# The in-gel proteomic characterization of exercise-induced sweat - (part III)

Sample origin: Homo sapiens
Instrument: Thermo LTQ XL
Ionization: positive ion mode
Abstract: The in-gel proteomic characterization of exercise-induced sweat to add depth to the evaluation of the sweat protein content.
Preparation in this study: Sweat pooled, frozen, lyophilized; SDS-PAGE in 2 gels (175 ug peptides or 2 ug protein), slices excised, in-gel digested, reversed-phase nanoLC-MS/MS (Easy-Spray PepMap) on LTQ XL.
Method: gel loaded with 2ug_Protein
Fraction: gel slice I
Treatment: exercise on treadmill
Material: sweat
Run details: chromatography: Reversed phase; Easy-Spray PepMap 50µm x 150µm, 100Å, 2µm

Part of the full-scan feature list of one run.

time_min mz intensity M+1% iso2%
43.69 899.060 3.1e5 - -
43.69 902.464 2.3e5 - -
43.69 899.261 2.1e5 - -
43.69 898.860 1.7e5 - -
43.69 901.463 1.3e5 - -
43.69 899.662 1.1e5 - -
43.69 1123.572 6.4e4 - -
43.82 963.144 8.3e5 91 -
43.82 1271.640 1.4e5 70 -
43.82 1127.078 8.5e4 75 -
43.82 1127.328 7.4e4 - -
43.95 831.423 1.1e5 - -
44.24 930.149 5.0e5 96 -
44.24 929.982 3.4e5 153 -
44.24 801.739 1.2e5 149 -
44.24 897.434 1.1e5 - -
44.24 929.815 9.6e4 - -
44.37 1116.177 1.8e5 - -
44.37 1115.977 1.8e5 - -
44.37 1115.777 9.1e4 - -
44.51 1116.377 2.3e5 8 -
44.51 1116.577 1.6e5 - -
44.79 1113.379 6.9e5 - -
44.79 1112.579 6.0e5 54 -
44.79 1205.063 2.8e5 146 -
44.79 1110.580 1.9e5 - -
44.79 1110.177 1.7e5 20 -
44.79 1109.976 1.6e5 26 -
44.79 922.646 1.4e5 130 -
44.79 1110.374 1.2e5 - -
44.79 1107.373 1.2e5 - -
44.79 1107.575 1.1e5 - -
44.79 1116.777 8.9e4 - -
44.79 922.479 8.2e4 239 -
44.79 931.149 7.5e4 - -
44.79 1106.974 6.7e4 - -
44.92 927.484 1.9e6 96 -
44.92 927.317 1.2e6 180 -
44.92 1112.980 9.9e5 8 -
44.92 1112.779 9.5e5 22 -
44.92 1113.180 9.4e5 - -
44.92 927.150 4.3e5 - -
44.92 924.647 2.2e5 144 -
44.92 930.816 1.8e5 - -
44.92 930.982 1.5e5 - -
44.92 1112.378 1.4e5 - -
44.92 924.480 9.8e4 176 -
44.92 1109.775 9.5e4 - -
44.92 1111.083 8.5e4 - -
44.92 1142.843 7.2e4 107 -
44.92 878.434 7.0e4 44 -
45.05 1095.502 6.5e5 - -
45.59 928.484 2.3e5 - -
45.59 928.651 8.8e4 - -
45.59 925.814 7.5e4 - -
46.57 1114.830 7.5e4 - -
46.71 1489.004 3.3e5 - -
46.71 1488.670 2.9e5 55 -
46.71 1489.339 2.4e5 - -
46.71 657.233 1.0e5 31 -
46.71 1117.506 9.1e4 - -
46.98 1162.081 9.9e5 - -
46.98 1173.572 1.1e5 - -
46.98 1130.878 7.1e4 - -
52.66 505.333 9.2e4 27 -
56.91 563.375 3.5e5 28 6
56.91 541.393 9.0e4 29 6
58.36 350.261 6.9e4 - -
58.59 407.299 2.0e5 - -
58.59 465.341 1.3e5 26 -
58.70 415.211 9.6e5 27 -
58.70 432.237 2.4e5 - -
58.70 437.192 6.2e4 - -
58.83 715.519 9.6e5 41 -
60.64 939.494 3.4e5 - -
60.64 939.828 2.9e5 - -
60.64 940.162 1.9e5 - -
60.64 944.492 1.5e5 136 -
60.93 1112.979 6.4e4 - -
